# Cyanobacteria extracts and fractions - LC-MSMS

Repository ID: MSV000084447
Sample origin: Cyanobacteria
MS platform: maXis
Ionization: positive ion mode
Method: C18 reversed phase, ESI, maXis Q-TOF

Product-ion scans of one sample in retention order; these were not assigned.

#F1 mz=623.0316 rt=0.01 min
mz,intensity
623.0323,999
540.0040,906
477.9852,337
558.0155,305
475.9903,207
455.9827,198
393.9643,189
413.9713,134
415.9669,126
541.0062,102
331.9444,98
351.9522,61
457.9790,57
289.9319,55
353.9471,38
290.9156,38
269.9243,38
395.9596,37
559.0186,37
333.9406,36
373.9555,35
329.9497,35

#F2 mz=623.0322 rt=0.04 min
mz,intensity
623.0318,999
540.0035,857
477.9854,345
558.0146,295
475.9889,210
393.9638,200
455.9831,183
415.9662,126
413.9702,126
331.9444,106
541.0065,105
351.9519,88
289.9313,59
457.9799,52
373.9570,45
291.9273,42
353.9469,41
290.9144,36
329.9481,36
269.9230,36
395.9607,35

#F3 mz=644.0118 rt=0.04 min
mz,intensity
644.0129,999
602.0209,352
325.1995,62
603.0251,62
622.0313,61
582.0083,50
639.9706,39
362.9150,38

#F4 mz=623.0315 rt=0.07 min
mz,intensity
623.0322,999
540.0038,852
477.9860,349
558.0157,285
475.9897,174
393.9634,171
455.9826,166
413.9707,105
415.9668,104
541.0063,101
331.9445,91
351.9518,76
289.9319,58
457.9797,52
559.0188,41
353.9484,38
373.9568,35

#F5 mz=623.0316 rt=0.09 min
mz,intensity
623.0316,999
540.0038,837
477.9849,341
558.0146,263
393.9642,195
475.9903,193
455.9825,168
413.9702,117
415.9657,103
331.9436,98
541.0061,94
351.9510,69
289.9311,63
457.9778,58
395.9593,42
329.9467,37
559.0176,36

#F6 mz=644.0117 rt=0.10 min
mz,intensity
644.0092,999
602.0189,318
327.2086,66
603.0217,65
540.0231,57
327.1577,57
553.8301,55
518.0015,53
622.0295,52
329.1261,48
510.8456,48
477.3569,47
341.2000,47
582.0172,47

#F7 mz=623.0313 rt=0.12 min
mz,intensity
623.0312,999
540.0039,788
477.9847,302
558.0143,259
393.9640,180
475.9884,161
455.9826,159
415.9656,111
413.9713,107
541.0056,91
331.9436,86
351.9522,64
289.9320,52
457.9799,48
353.9471,44
269.9235,37

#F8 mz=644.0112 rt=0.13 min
mz,intensity
644.0114,999
602.0158,327
622.0353,82
603.0270,66
455.9904,60
325.2057,60
538.0136,54
417.1491,45
582.0096,42
540.0024,38
518.0007,38
506.8629,37

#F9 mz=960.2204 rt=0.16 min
mz,intensity
644.0107,999
339.1823,542
341.1983,377
340.1876,159
645.0144,134
343.2102,65
342.2012,59
357.1963,54
622.0323,33
646.0085,32
359.0158,32
226.9276,29
158.9416,29

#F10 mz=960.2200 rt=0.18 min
mz,intensity
644.0115,999
339.1836,458
341.2000,316
645.0145,182
340.1868,107
342.2014,95
357.1854,62
343.2099,55
646.0121,52
339.2722,43
358.1936,21
622.0385,20
376.8801,20

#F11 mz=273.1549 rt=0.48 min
mz,intensity
273.1529,999
136.9498,313
99.9616,131
170.9345,114
154.9623,110
156.8691,109
84.9288,94
271.1402,88
105.0428,75
250.9268,71
157.0808,70
174.8832,68
228.9479,55
158.9060,54
176.9868,53
172.9761,52
154.9228,51
188.8981,50

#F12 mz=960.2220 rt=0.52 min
mz,intensity
644.0102,999
339.1833,517
341.2008,333
645.0146,138
357.1977,114
340.1858,105
342.2022,52
294.9263,39
339.2789,36
622.0219,30
226.9359,29
646.0076,29
429.0905,27

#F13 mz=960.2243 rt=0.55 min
mz,intensity
644.0131,999
339.1850,663
341.1963,374
645.0137,199
340.1836,122
357.1911,113
342.2017,95
646.0107,40
377.2169,39
642.7074,31
622.0288,30

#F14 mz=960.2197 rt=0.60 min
mz,intensity
644.0118,999
339.1846,758
341.1995,524
645.0100,273
340.1851,210
357.1959,103
343.2142,93
622.0217,76
342.2030,59
239.0780,43
358.1976,43
344.2029,38

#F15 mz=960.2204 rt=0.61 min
mz,intensity
644.0095,999
339.1852,646
341.1996,419
340.1878,179
645.0152,140
357.1945,110
342.2029,85
343.2119,58
358.1955,51
344.2155,48
158.9478,34
622.0264,31

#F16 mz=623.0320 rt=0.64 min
mz,intensity
623.0313,999
540.0041,826
477.9855,317
558.0154,274
475.9892,203
455.9832,187
393.9639,173
413.9707,112
415.9664,109
331.9434,103
541.0073,93
351.9506,71
289.9304,56
457.9783,53
395.9616,41
353.9476,38
478.9851,37
373.9559,36

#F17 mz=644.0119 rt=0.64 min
mz,intensity
644.0132,999
602.0205,289
226.9357,67
517.9958,65
622.0412,59
480.7407,57
248.9702,54
298.8860,54

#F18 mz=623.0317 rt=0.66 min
mz,intensity
623.0312,999
540.0038,798
477.9855,310
558.0159,261
475.9900,190
393.9641,186
455.9833,150
415.9662,122
413.9715,113
331.9436,98
541.0065,84
351.9516,78
289.9319,52
457.9780,48
290.9147,37
333.9398,35

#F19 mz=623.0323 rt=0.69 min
mz,intensity
623.0318,999
540.0042,838
477.9855,310
558.0148,267
475.9904,177
393.9635,175
455.9823,141
413.9708,115
415.9666,110
331.9449,103
541.0063,86
351.9510,72
457.9786,54
289.9308,51
290.9160,41
353.9461,38
478.9836,35

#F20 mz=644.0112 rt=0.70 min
mz,intensity
644.0137,999
602.0204,327
518.0020,68
325.1989,64
327.2178,58
603.0317,56
562.0046,54
548.8965,47
341.1960,43
158.9482,43

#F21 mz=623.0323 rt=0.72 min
mz,intensity
623.0315,999
540.0038,834
477.9851,359
558.0151,292
393.9633,179
455.9821,178
475.9887,170
415.9665,130
413.9708,112
331.9431,99
541.0073,91
351.9507,74
289.9308,60
457.9786,50
290.9145,41
287.9341,40
373.9572,39
269.9231,37
478.9855,35

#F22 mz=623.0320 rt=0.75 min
mz,intensity
623.0316,999
540.0040,753
477.9846,290
558.0149,259
393.9636,169
455.9823,160
475.9891,158
415.9673,108
413.9710,95
331.9448,86
541.0057,75
351.9513,59
289.9319,51
457.9787,41
478.9806,39
353.9470,37
559.0153,35

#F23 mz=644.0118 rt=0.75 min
mz,intensity
644.0104,999
602.0184,375
603.0381,81
327.2194,55
475.1301,51
325.2112,47
530.1140,47

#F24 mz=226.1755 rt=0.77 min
mz,intensity
226.1753,999
166.1372,252
182.0633,142
84.9306,64
183.0669,53
72.0240,51
93.0435,50
167.1269,38
95.0556,35
167.1481,34
81.0384,34
95.0223,31
176.9609,31
82.0354,29
128.9253,27

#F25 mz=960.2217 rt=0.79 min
mz,intensity
644.0089,999
339.1833,683
341.1982,403
340.1893,180
357.1962,172
645.0133,134
342.2042,108
358.2107,64
339.2793,42
646.0330,30
337.0964,30
343.2201,28

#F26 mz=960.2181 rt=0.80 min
mz,intensity
644.0108,999
341.2016,539
339.1850,518
340.1895,163
645.0200,129
357.1938,115
343.2132,105
622.0303,98
342.2028,91
646.0098,40
643.9330,36
343.1748,34
358.1962,33
519.2662,32
339.2769,31

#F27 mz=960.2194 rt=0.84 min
mz,intensity
644.0106,999
339.1843,802
341.1989,415
645.0102,226
340.1854,171
342.2036,150
357.1918,106
343.2063,46
343.1754,41
646.0223,40
340.2515,33
100.9753,31
749.8019,31

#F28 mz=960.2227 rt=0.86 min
mz,intensity
644.0090,999
339.1846,658
341.1955,373
340.1866,238
645.0145,201
342.2040,166
357.1973,87
646.0121,45
358.1989,39
158.9460,37
343.2163,35
359.2079,32
798.7439,32

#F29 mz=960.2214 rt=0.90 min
mz,intensity
644.0095,999
339.1840,694
341.1999,388
340.1873,232
645.0114,153
357.1925,152
342.2009,75
622.0267,58
343.2120,52
358.1988,41
158.9441,33
149.0231,29
226.9364,26

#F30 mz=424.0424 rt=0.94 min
mz,intensity
409.0176,999
407.0206,879
408.0214,259
391.9971,239
410.0194,211
393.0022,158
406.0098,145
393.9960,123
363.9983,113
365.9973,101
391.0022,97
378.0140,80
381.0192,70
380.0161,58
379.0166,48
394.9967,41
382.0239,31
367.0040,30
422.0512,29
339.9960,27
424.0435,26
411.0251,24

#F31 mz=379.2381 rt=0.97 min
mz,intensity
379.2374,999
339.1859,377
377.2221,270
130.9764,95
340.1866,84
115.9327,61
191.1211,61
313.9008,49
116.0141,47
165.0702,43
223.9423,43

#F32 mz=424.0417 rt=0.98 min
mz,intensity
407.0200,999
409.0195,916
408.0199,388
391.9963,247
410.0205,240
366.0004,212
393.9932,200
363.9981,180
392.9970,144
390.9994,135
380.0193,124
406.0104,112
367.1747,93
378.0194,77
379.0165,68
394.9919,66
365.0041,62
197.1207,55
351.9902,54
268.9178,53
188.8913,49
220.9178,46

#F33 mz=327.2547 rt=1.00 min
mz,intensity
268.1776,999
269.1803,233
152.9222,177
149.1094,168
140.0470,159
180.0824,130
114.0301,92
136.9531,75
154.9623,72
102.0263,69
107.0565,68
224.0374,67
84.9995,65
95.0581,65
79.0242,61
145.0817,61
138.9816,58
232.1534,58
153.0467,57
81.0410,56
171.9985,55
189.0711,53

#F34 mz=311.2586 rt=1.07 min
mz,intensity
252.1808,999
234.1688,211
107.0585,206
164.0854,181
253.1854,144
86.0302,134
124.0513,75
79.0238,68
136.9516,67
93.0426,53
81.0396,51
154.9650,51
149.1114,43
98.0303,40
121.0755,39
235.1723,33
95.0584,30
242.9068,26
96.0472,25
81.9979,25

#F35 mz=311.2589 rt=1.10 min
mz,intensity
252.1820,999
164.0868,312
136.9514,251
234.1678,212
93.0418,191
107.0594,180
86.0295,178
124.0502,152
253.1842,142
98.0330,141
149.1101,126
81.0407,122
121.0767,86
235.1737,59
91.0266,54
95.0574,53
154.9614,50
79.0244,50
156.9597,49
108.0676,41
67.0230,40
119.0597,39

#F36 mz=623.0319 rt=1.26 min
mz,intensity
623.0319,999
540.0037,850
477.9854,349
558.0154,278
393.9635,208
455.9825,177
475.9899,174
413.9699,115
415.9656,113
331.9438,96
541.0062,90
351.9500,71
457.9781,52
289.9313,51
353.9468,42
291.9269,38
269.9229,36
287.9368,36
290.9154,36

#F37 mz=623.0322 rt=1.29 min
mz,intensity
623.0319,999
540.0042,837
477.9857,346
558.0148,290
475.9898,223
393.9636,201
455.9832,176
413.9705,121
415.9657,106
541.0090,105
331.9444,102
351.9523,79
289.9324,55
457.9785,53
353.9460,47
290.9150,42
291.9270,41
395.9603,39
559.0185,36
287.9357,36
329.9481,36
373.9593,35

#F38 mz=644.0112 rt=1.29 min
mz,intensity
644.0102,999
602.0244,295
622.0332,68
325.2003,55
327.1839,47

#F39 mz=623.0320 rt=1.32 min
mz,intensity
623.0322,999
540.0040,881
477.9854,336
558.0162,291
475.9899,204
393.9636,200
455.9827,158
413.9711,125
415.9671,123
541.0052,94
331.9450,91
289.9315,63
351.9505,60
457.9781,50
395.9591,42
353.9467,41
478.9817,41
269.9250,37

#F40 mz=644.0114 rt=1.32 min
mz,intensity
644.0111,999
602.0206,433
562.0088,90
582.0126,70
603.0325,65
250.9178,62
331.1723,62
517.9980,60
427.2051,58
622.0353,55
221.1348,53
414.9508,50

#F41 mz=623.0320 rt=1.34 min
mz,intensity
623.0317,999
540.0035,804
477.9857,317
558.0156,281
475.9894,194
393.9637,191
455.9836,168
413.9698,114
415.9666,108
541.0063,96
331.9434,80
351.9512,76
289.9311,68
457.9793,49
478.9832,38
291.9271,37
269.9251,35

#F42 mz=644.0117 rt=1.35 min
mz,intensity
644.0103,999
602.0234,421
325.2059,105
622.0256,84
327.2177,67
354.8893,63
582.0164,55
635.4986,51

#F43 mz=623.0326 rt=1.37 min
mz,intensity
623.0318,999
540.0040,836
477.9854,347
558.0154,291
393.9637,205
475.9898,189
455.9829,158
413.9715,112
415.9667,106
331.9439,101
541.0081,90
351.9511,72
289.9310,60
457.9779,49
478.9849,39
269.9232,39
559.0184,37
353.9489,36
395.9585,36
329.9485,35
287.9347,34

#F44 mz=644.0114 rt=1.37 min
mz,intensity
644.0081,999
602.0219,254
327.2192,109
582.0194,92
603.0255,79
325.1974,73
214.9592,63
622.0261,63
519.9976,60
339.1797,56
242.9341,51
382.8044,50

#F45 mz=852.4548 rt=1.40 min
mz,intensity
420.1876,999
834.4414,566
243.0983,513
421.1887,357
835.4418,336
150.0698,333
215.1016,332
298.1638,106
244.1058,94
185.0743,90
295.1536,85
699.3587,84
356.1846,82
717.3632,77
187.1019,76
816.4294,69
311.1619,66
344.1593,63
622.0330,59
120.0565,57
522.2689,55
836.4440,54

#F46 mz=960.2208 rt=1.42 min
mz,intensity
644.0149,999
339.1843,678
341.1992,358
357.1973,155
340.1843,124
645.0145,108
646.0287,52
342.1972,49
358.2019,38
622.0295,37
343.2064,28
339.1414,26
341.1431,25

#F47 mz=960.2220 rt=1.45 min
mz,intensity
644.0125,999
339.1849,615
341.2011,380
357.1933,113
340.1902,112
645.0156,100
342.2081,70
343.2155,50
299.0564,45
622.0341,32

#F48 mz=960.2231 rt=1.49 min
mz,intensity
644.0096,999
339.1829,679
341.2020,296
357.1936,189
645.0171,110
340.1875,92
547.4237,69
342.2061,67
622.0186,57
410.8348,34
429.0870,33
643.9333,33
337.3000,32
436.9195,31
646.0055,30
829.5377,29

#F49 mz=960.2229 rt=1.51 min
mz,intensity
644.0081,999
339.1842,983
341.2000,398
340.1873,227
645.0118,215
357.1995,177
342.2012,87
622.0309,57
358.2090,41
325.9555,33

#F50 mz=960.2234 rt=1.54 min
mz,intensity
644.0092,999
339.1835,812
341.1981,589
645.0134,241
357.1944,229
340.1897,213
342.1970,74
343.2030,46
608.8557,40
345.2241,39

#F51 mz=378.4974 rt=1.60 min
mz,intensity
339.1835,999
357.1923,142
340.1848,111
148.9913,74
294.8897,71
138.9627,66
84.9316,63
151.0564,62
188.8976,61
280.9625,55
295.1894,52
311.9760,48

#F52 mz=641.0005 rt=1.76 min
mz,intensity
602.0219,999
327.2168,391
427.2087,320
325.2171,195
622.0331,190

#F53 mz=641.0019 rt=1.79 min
mz,intensity
602.0202,999
603.0317,374
323.1887,369
641.0063,235
622.0302,227
402.8547,194
548.9642,191
452.3831,186

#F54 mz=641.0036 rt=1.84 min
mz,intensity
602.0244,999
603.0239,227
622.0266,131
477.9842,107
327.1856,89
323.1894,87
329.1566,83
637.9553,79
251.1117,78
638.1295,78
327.2154,76
328.2238,76

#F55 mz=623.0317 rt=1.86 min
mz,intensity
623.0315,999
540.0043,869
477.9849,327
558.0152,266
455.9826,177
475.9890,172
393.9628,168
413.9714,125
415.9667,113
331.9440,97
541.0068,94
351.9511,70
289.9312,59
457.9780,51
333.9390,43
395.9601,36

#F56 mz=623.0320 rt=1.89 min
mz,intensity
623.0322,999
540.0044,863
477.9858,326
558.0146,276
393.9642,204
475.9895,184
455.9832,160
415.9664,121
413.9702,117
331.9445,112
541.0068,104
351.9514,68
457.9802,50
289.9303,50
353.9472,46
269.9241,40
395.9610,40
290.9150,36
291.9270,35

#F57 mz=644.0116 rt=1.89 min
mz,intensity
644.0121,999
602.0184,299
325.2025,106
622.0358,62
327.1778,55
540.0155,43
330.8985,39
483.8446,39

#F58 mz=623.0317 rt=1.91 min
mz,intensity
623.0321,999
540.0033,858
477.9849,329
558.0144,276
393.9629,176
475.9893,174
455.9822,152
413.9701,120
541.0060,94
331.9438,90
415.9659,88
351.9509,78
457.9780,59
289.9307,56
478.9820,39
353.9467,38
290.9148,38
269.9236,37

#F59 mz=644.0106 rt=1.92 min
mz,intensity
644.0093,999
602.0289,334
480.8673,73
455.9788,66
582.0103,61
236.9072,56
622.0261,55

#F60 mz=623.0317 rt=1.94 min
mz,intensity
623.0315,999
540.0040,834
477.9847,303
558.0153,273
475.9898,181
393.9633,165
455.9836,149
415.9663,113
413.9698,112
331.9445,96
541.0064,91
351.9507,62
289.9313,56
457.9778,49
395.9594,40
269.9242,40
353.9477,37
